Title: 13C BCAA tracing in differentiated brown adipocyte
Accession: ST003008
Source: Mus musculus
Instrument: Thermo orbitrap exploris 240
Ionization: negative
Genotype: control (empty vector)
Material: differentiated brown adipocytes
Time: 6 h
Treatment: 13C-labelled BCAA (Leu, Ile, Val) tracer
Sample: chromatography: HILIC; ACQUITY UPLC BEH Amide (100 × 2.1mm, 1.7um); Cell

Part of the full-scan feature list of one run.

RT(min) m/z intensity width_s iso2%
0.89 187.0422 5.2e5 27 -
0.89 214.0334 1.7e5 16 -
0.89 204.9538 1.2e5 24 -
0.89 135.0964 1.1e5 15 -
0.89 202.1002 8.9e4 11 -
0.89 184.0286 8.7e4 22 -
0.89 445.1857 8.0e4 5 -
0.89 308.1117 7.7e4 5 -
0.89 239.9702 7.2e4 9 -
0.89 135.0403 7.1e4 14 -
0.91 292.1378 3.0e5 12 -
0.91 225.1861 2.8e5 4 -
0.91 135.0629 2.4e5 13 -
0.91 89.0429 2.3e5 16 -
0.91 323.1898 1.3e5 3 -
0.91 121.9997 9.0e4 16 -
0.92 213.1859 4.6e5 4 -
0.92 71.0139 2.5e5 3 -
0.92 204.9244 1.4e5 30 -
0.92 390.8534 7.1e4 17 -
0.92 305.8764 7.0e4 8 -
0.94 135.9451 5.9e5 27 -
0.94 137.9407 2.5e5 25 -
0.94 173.0721 1.9e5 6 -
0.94 127.0039 1.8e5 8 -
0.94 186.0456 1.4e5 23 -
0.94 202.9771 1.2e5 51 -
0.94 130.9574 1.0e5 13 -
0.95 185.1547 5.6e5 3 -
0.95 131.0625 5.3e5 14 -
0.95 148.0404 5.1e5 23 -
0.95 112.0041 4.0e5 17 -
0.95 231.0638 3.6e5 14 -
0.95 206.9969 3.2e5 9 -
0.95 95.9523 3.2e5 5 -
0.95 197.9329 1.7e5 4 -
0.95 335.0098 1.7e5 3 -
0.95 118.0147 9.1e4 15 -
0.97 133.0692 5.1e5 15 -
0.97 202.0472 1.2e5 10 -
0.97 279.1184 8.9e4 4 -
0.97 114.0107 8.4e4 4 -
0.98 106.0776 7.3e5 14 -
0.98 203.9625 3.9e5 4 -
0.98 364.9874 2.2e5 16 -
0.98 344.2187 2.0e5 3 -
0.98 134.0753 1.3e5 11 -
0.98 277.0877 1.2e5 19 -
0.98 155.1078 1.1e5 11 -
0.98 346.0129 1.1e5 14 -
0.98 332.9941 8.8e4 4 -
0.98 293.0654 8.2e4 16 -
0.98 457.3032 7.6e4 13 -
1.00 362.9902 4.0e5 14 -
1.00 190.9559 2.9e5 6 -
1.00 351.0103 2.2e5 17 -
1.00 340.9960 2.2e5 10 -
1.00 207.0873 2.2e5 4 -
1.00 248.0599 1.3e5 4 -
1.00 202.1106 1.0e5 11 -
1.00 342.9930 1.0e5 36 -
1.00 90.0826 9.5e4 8 -
1.00 306.1560 8.8e4 4 -
1.01 325.0351 2.6e5 11 -
1.01 505.0819 1.6e5 10 -
1.01 292.0151 1.4e5 5 -
1.01 558.9580 1.3e5 7 -
1.01 431.9941 1.2e5 13 -
1.01 327.9911 1.0e5 7 -
1.01 118.9926 9.2e4 8 -
1.01 394.9229 8.0e4 14 -
1.01 120.0204 7.5e4 10 -
1.02 135.0810 9.6e5 4 -
1.02 202.0879 8.8e5 5 -
1.02 140.9863 5.0e5 6 -
1.02 334.9025 4.2e5 4 -
1.02 135.0830 3.6e5 5 -
1.02 135.0850 3.6e5 12 -
1.02 332.9052 3.4e5 3 -
1.02 129.0922 2.8e5 8 -
1.02 336.8994 2.4e5 7 -
1.02 135.0626 2.0e5 4 -
1.02 135.0908 1.8e5 16 -
1.02 357.0070 1.2e5 5 -
1.04 79.9573 2.8e5 10 -
1.04 146.0247 2.8e5 20 -
1.04 182.9887 2.6e5 71 -
1.04 126.9361 2.0e5 8 -
1.04 128.9330 1.8e5 3 -
1.04 327.0321 1.5e5 17 -
1.04 355.0102 1.3e5 6 -
1.04 294.0123 9.9e4 6 -
1.04 330.9807 9.0e4 5 -
1.04 199.1339 8.6e4 9 -
1.04 239.0233 8.2e4 12 -
1.05 188.9452 9.9e5 14 -
1.05 188.9440 4.3e5 4 -
1.05 85.0295 2.8e5 13 -
1.05 483.9713 2.0e5 5 -
1.05 560.9548 1.5e5 17 -
1.05 247.9136 1.1e5 13 -
1.05 278.0567 1.0e5 4 -
1.05 215.0379 9.6e4 7 -
1.05 311.1447 8.3e4 5 -
1.07 195.0080 5.0e5 12 -
1.07 88.0040 4.9e5 36 -
1.07 113.9914 2.8e5 5 -
1.07 95.0251 1.2e5 7 -
1.07 289.9801 1.1e5 10 -
1.07 618.8244 1.0e5 8 -
1.07 201.0585 9.6e4 12 -
1.07 156.0016 7.6e4 10 -
1.07 291.9775 7.2e4 4 -
1.08 353.0485 6.1e5 11 -
1.08 224.9097 3.1e5 8 -
1.08 262.8843 2.4e5 8 -
1.08 271.9582 2.1e5 7 -
1.08 487.8670 1.7e5 15 -
1.08 334.9170 1.4e5 16 -
1.08 288.9260 1.3e5 22 -
1.08 424.0747 1.3e5 10 -
1.08 358.9064 1.2e5 23 -
1.08 321.9895 1.2e5 6 -
1.08 630.8043 1.1e5 10 -
1.08 285.9432 1.1e5 22 -
1.08 462.8453 8.0e4 10 -
1.10 289.9031 4.3e5 17 -
1.10 106.0411 3.9e5 17 -
1.10 190.9408 3.7e5 6 -
1.10 222.9126 3.1e5 7 -
1.10 422.0779 2.4e5 7 -
1.10 460.8480 1.4e5 11 -
1.10 122.9787 1.3e5 6 -
1.10 201.0071 1.1e5 47 -
1.10 135.9211 9.9e4 12 -
1.10 296.0000 9.3e4 10 -
1.10 344.9754 8.9e4 3 -
1.10 249.9106 8.4e4 10 -
1.10 83.0251 8.2e4 10 -
1.11 190.9427 7.4e5 12 -
1.11 418.8633 6.3e5 12 -
1.11 202.0658 3.6e5 8 -
1.11 113.9915 3.1e5 16 -
1.11 188.9394 3.0e5 8 -
1.11 614.8306 2.5e5 10 -
1.11 264.8814 2.2e5 13 -
1.11 216.9848 2.0e5 5 -
1.11 616.8278 2.0e5 10 -
1.11 190.9358 1.9e5 10 -
1.11 149.9593 1.2e5 17 -
1.13 246.9103 9.6e5 22 -
1.13 250.9043 3.2e5 18 -
1.13 193.1079 2.8e5 8 -
1.13 274.9327 1.5e5 25 -
1.13 333.8852 1.2e5 7 -
1.13 276.9297 1.2e5 24 -
1.13 331.8882 1.1e5 18 -
1.13 393.8824 1.0e5 12 -
1.13 127.0402 9.0e4 4 -
1.13 422.8577 7.8e4 7 -
1.14 145.9651 9.2e5 15 -
1.14 286.9367 7.6e5 18 -
1.14 328.9837 3.3e5 18 -
1.14 175.0612 1.8e5 10 -
1.14 190.9634 1.6e5 8 -
1.14 288.9337 1.5e5 14 -
1.14 612.8335 1.5e5 9 -
1.14 132.0304 9.0e4 11 -
1.14 458.8511 7.7e4 17 -
1.16 190.9433 1.1e6 9 -
1.16 248.9073 9.9e5 20 -
1.16 163.0401 8.8e5 10 -
1.16 365.0198 8.4e5 9 67
1.16 416.8661 4.6e5 14 -
1.16 326.9867 4.5e5 16 -
1.16 101.0244 4.0e5 10 -
1.16 384.9011 3.8e5 10 -
1.16 406.8834 3.6e5 15 -
1.16 420.8604 3.3e5 13 -
1.16 211.0382 3.3e5 8 -
1.16 218.0495 2.1e5 23 -
1.16 369.0140 1.7e5 8 -
1.16 201.0708 1.7e5 29 -
1.16 190.9319 1.6e5 5 -
1.16 485.8701 1.5e5 12 -
1.16 323.0097 1.4e5 10 -
1.16 186.0774 1.2e5 38 -
1.16 419.8666 1.2e5 12 -
1.16 290.9690 1.1e5 24 -
1.16 325.0069 1.1e5 10 -
1.16 245.8949 8.3e4 10 -
1.17 203.0742 8.8e5 4 -
1.17 122.9725 1.2e5 10 -
1.17 184.0287 1.2e5 11 -
1.17 154.0371 9.6e4 27 -
1.17 91.0553 7.7e4 5 -
1.18 190.9441 6.7e5 17 -
1.18 192.9530 4.2e5 15 -
1.18 423.0619 2.5e5 7 -
1.18 292.8575 2.3e5 4 -
